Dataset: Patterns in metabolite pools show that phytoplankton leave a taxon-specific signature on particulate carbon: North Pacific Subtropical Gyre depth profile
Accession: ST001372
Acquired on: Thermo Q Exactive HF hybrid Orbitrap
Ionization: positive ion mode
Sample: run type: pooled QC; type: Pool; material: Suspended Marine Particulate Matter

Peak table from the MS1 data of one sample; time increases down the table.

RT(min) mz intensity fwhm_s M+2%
9.74 111.024 4.1e4 55 -
9.74 308.280 3.8e4 4 -
9.74 149.060 8.0e4 4 -
9.75 95.050 1.2e5 1 -
9.75 94.546 1.2e5 4 -
9.75 230.248 5.0e4 4 -
9.77 304.285 3.4e4 3 -
9.77 127.039 6.8e4 1 -
9.78 293.211 1.1e5 3 -
9.78 275.164 9.2e4 3 -
9.78 474.210 4.8e4 5 -
9.78 257.154 3.6e4 3 -
9.80 114.559 4.9e5 2 -
9.80 132.531 4.6e5 1 -
9.80 95.044 2.8e5 2 -
9.80 94.546 2.6e5 1 -
9.80 156.991 2.2e5 30 -
9.80 94.547 1.6e5 1 -
9.80 132.035 1.2e5 2 -
9.80 184.986 7.8e4 1 -
9.80 226.012 6.9e4 1 -
9.80 133.530 6.6e4 2 -
9.80 111.522 5.7e4 3 -
9.80 215.983 5.3e4 1 -
9.80 90.507 4.3e4 1 -
9.80 152.036 4.1e4 1 -
9.80 115.060 3.6e4 3 -
9.81 95.050 1.5e5 3 -
9.82 141.047 7.6e4 3 -
9.83 291.253 5.5e4 3 -
9.83 313.235 5.2e4 3 -
9.83 308.280 6.2e4 3 -
9.83 299.034 4.7e4 3 -
9.84 275.201 6.2e4 5 -
9.84 267.196 4.2e4 5 -
9.84 299.258 3.8e4 4 -
9.84 95.050 1.2e5 2 -
9.85 209.077 6.6e4 8 -
9.86 197.020 1.1e5 389 -
9.86 209.154 3.4e4 6 -
